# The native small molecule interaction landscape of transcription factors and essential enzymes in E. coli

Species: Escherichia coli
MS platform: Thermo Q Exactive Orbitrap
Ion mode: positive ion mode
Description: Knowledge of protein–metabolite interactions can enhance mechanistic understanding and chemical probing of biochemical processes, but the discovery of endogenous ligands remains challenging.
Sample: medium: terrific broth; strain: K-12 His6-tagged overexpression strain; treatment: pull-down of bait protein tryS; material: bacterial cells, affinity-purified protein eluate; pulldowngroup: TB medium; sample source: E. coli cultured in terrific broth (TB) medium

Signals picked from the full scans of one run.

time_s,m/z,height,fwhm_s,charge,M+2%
61,125.113,3.8e5,21,-,-
61,504.803,3.5e5,7,-,-
61,248.084,3.2e5,6,-,-
61,195.060,3.1e5,6,-,-
61,314.055,3.0e5,7,-,-
61,181.131,2.8e5,14,-,-
61,628.804,2.7e5,7,-,-
61,307.114,2.7e5,7,-,-
61,354.876,2.6e5,12,-,-
61,606.822,2.4e5,6,-,-
61,544.797,2.4e5,11,-,-
61,193.044,2.3e5,9,-,-
61,588.786,2.1e5,16,-,-
61,727.978,1.9e5,13,-,-
61,500.858,1.8e5,6,-,-
61,392.051,1.8e5,12,-,-
61,151.034,1.6e5,8,-,-
63,436.014,2.1e6,19,1,-
63,352.032,1.9e6,19,1,-
63,432.017,1.5e6,21,-,-
63,476.007,9.9e5,15,-,-
63,173.078,9.8e5,8,-,-
63,519.997,6.7e5,16,-,-
63,171.062,6.4e5,9,-,-
63,665.979,6.3e5,16,-,-
63,261.130,6.1e5,8,-,-
63,581.997,5.7e5,16,-,-
63,687.961,4.4e5,21,-,-
63,603.979,4.4e5,15,-,-
63,643.997,3.7e5,13,-,-
63,709.943,3.6e5,16,-,-
63,544.822,3.5e5,12,-,-
63,457.024,2.8e5,5,-,-
63,690.804,2.7e5,12,-,-
63,347.167,2.7e5,6,-,-
63,650.786,2.6e5,14,-,-
63,855.924,2.3e5,15,-,-
63,335.167,2.3e5,6,-,-
63,319.191,2.0e5,9,-,-
63,226.951,1.9e5,7,-,-
63,672.767,1.8e5,14,-,-
63,323.107,1.8e5,6,-,-
63,694.749,1.8e5,13,-,-
63,437.235,1.7e5,5,-,-
63,292.180,1.4e5,14,-,-
63,983.870,1.2e5,8,-,-
63,774.786,1.1e5,12,-,-
63,416.850,1.0e5,11,-,-
64,392.024,2.1e6,22,1,-
64,497.989,2.0e6,18,-,-
64,563.960,1.8e6,18,-,-
64,541.978,1.1e6,19,-,-
64,457.996,7.4e5,25,-,-
64,217.104,6.8e5,9,-,-
64,442.900,6.2e5,18,-,-
64,625.961,5.6e5,16,-,-
64,303.141,5.4e5,7,-,-
64,118.088,4.9e5,13,-,-
64,332.915,4.7e5,6,-,-
64,749.961,4.5e5,14,-,-
64,259.115,4.3e5,8,-,-
64,771.942,4.0e5,14,-,-
64,305.156,3.9e5,8,-,-
64,349.182,3.7e5,6,-,-
64,438.879,3.2e5,7,-,-
64,815.906,3.1e5,9,-,-
64,1001.906,3.0e5,13,-,-
64,939.906,3.0e5,4,-,-
64,647.943,2.9e5,8,-,-
64,215.088,2.9e5,8,-,-
64,837.888,2.4e5,10,-,-
64,811.961,2.2e5,18,-,-
64,525.984,2.2e5,12,-,-
64,1023.888,2.2e5,10,-,-
64,606.020,2.0e5,9,-,-
64,137.115,1.9e5,28,-,-
64,232.087,1.6e5,9,-,-
64,775.888,1.6e5,15,-,-
64,716.731,1.4e5,13,-,-
64,1391.288,1.3e5,20,-,-
64,155.154,1.2e5,21,-,-
65,124.109,4.5e6,38,-,-
65,694.846,1.5e6,14,-,-
65,316.920,9.4e5,8,-,-
65,339.908,9.1e5,9,-,-
65,358.917,9.0e5,20,-,-
65,386.886,6.8e5,9,-,-
65,1030.775,6.0e5,13,-,-
65,405.880,5.9e5,8,-,-
65,445.873,5.9e5,7,-,-
65,669.924,5.9e5,16,-,-
65,250.948,5.5e5,9,-,-
65,193.952,5.5e5,8,-,-
65,356.912,4.8e5,9,-,-
65,511.844,3.5e5,8,-,-
65,372.907,3.5e5,6,-,-
65,266.943,3.3e5,7,-,-
65,187.113,2.9e5,26,-,-
65,233.944,2.8e5,9,-,-
65,290.883,2.6e5,20,-,-
65,460.012,2.5e5,9,-,-
65,616.851,2.3e5,16,-,-
65,382.889,2.2e5,9,-,-
65,704.779,2.2e5,6,-,-
65,551.836,2.2e5,8,-,-
65,522.814,2.1e5,15,-,-
65,190.953,1.7e5,19,-,-
65,1472.665,1.5e5,8,-,-
65,291.119,1.4e5,8,-,-
65,138.089,1.4e5,6,-,-
66,128.953,2.2e8,20,1,1
66,274.909,9.2e7,14,1,1
66,234.917,8.8e7,15,1,1
66,340.881,5.1e7,13,1,2
66,168.946,3.7e7,19,1,1
66,380.874,3.2e7,13,1,2
66,446.845,2.4e7,10,1,2
66,318.899,1.6e7,15,1,2
66,486.838,1.4e7,10,1,2
66,552.809,1.3e7,10,1,-
66,402.881,1.3e7,14,1,3
66,424.863,1.2e7,13,1,-
66,486.864,7.9e6,13,1,4
66,314.902,7.6e6,12,-,-
66,208.938,7.4e6,16,1,-
66,570.846,6.5e6,12,1,4
66,530.827,5.7e6,10,1,3
66,508.846,5.6e6,13,1,-
66,658.773,5.4e6,9,1,3
66,636.791,5.4e6,9,1,5
66,592.802,5.2e6,10,1,4
66,614.810,5.0e6,9,1,-
66,676.810,4.6e6,10,1,4
66,654.828,4.4e6,12,1,7
66,526.882,4.1e6,14,1,4
66,632.846,4.1e6,13,1,5
66,698.792,4.1e6,9,1,5
66,380.899,4.0e6,18,1,4
66,420.866,3.9e6,12,1,-
66,354.894,3.3e6,12,-,-
66,302.904,3.2e6,10,-,-
66,716.828,3.1e6,13,1,5
66,720.773,2.9e6,10,1,-
66,764.736,2.7e6,9,1,6
66,782.774,2.6e6,9,1,-
66,358.892,2.6e6,13,-,-
66,408.868,2.3e6,8,1,-
66,906.774,2.3e6,9,1,8
66,954.683,2.3e6,8,1,6
66,738.810,2.2e6,12,1,-
66,236.235,2.2e6,24,-,-
66,804.757,2.1e6,9,1,6
66,342.897,2.1e6,9,-,-
66,1052.757,1.9e6,10,1,-
66,742.755,1.8e6,9,1,-
66,826.737,1.7e6,8,1,-
66,698.765,1.7e6,10,1,-
66,1136.739,1.7e6,12,1,10
66,968.774,1.6e6,10,1,11
66,1074.738,1.5e6,10,1,-
66,610.864,1.4e6,14,1,-
66,990.756,1.4e6,10,1,-
66,448.862,1.4e6,8,-,-
66,928.756,1.4e6,9,1,-
66,236.933,1.3e6,12,-,-
66,932.701,1.2e6,9,1,-
66,976.663,1.1e6,7,-,-
66,514.832,1.1e6,10,-,-
66,554.824,8.4e5,7,-,-
66,844.774,8.2e5,9,-,-
66,870.698,8.1e5,9,-,-
66,1012.738,8.0e5,9,-,-
66,866.724,7.7e5,9,-,-
66,1016.655,7.4e5,9,-,-
66,1100.665,7.0e5,9,-,-
66,1034.719,6.9e5,9,1,-
66,526.830,6.9e5,12,-,-
66,1122.618,6.5e5,10,-,-
66,1082.627,6.2e5,8,-,-
66,1056.702,6.0e5,8,-,-
66,299.916,5.4e5,9,-,-
66,1228.586,4.8e5,8,-,-
66,422.884,4.7e5,9,-,-
66,620.796,4.6e5,10,-,-
66,1188.593,4.3e5,9,-,-
66,1410.666,4.3e5,8,-,-
66,972.720,4.2e5,7,-,-
66,862.810,4.1e5,13,-,-
66,248.930,4.0e5,9,-,-
66,1432.646,4.0e5,7,-,-
66,1202.682,3.9e5,9,-,-
66,848.718,3.9e5,9,-,-
66,1370.648,3.7e5,7,-,-
66,462.876,3.5e5,7,-,-
66,1400.520,3.5e5,6,-,-
66,576.833,3.4e5,10,-,-
66,793.925,3.4e5,13,-,-
66,1118.701,3.3e5,12,-,-
66,1330.627,3.2e5,8,-,-
66,994.701,3.2e5,9,-,-
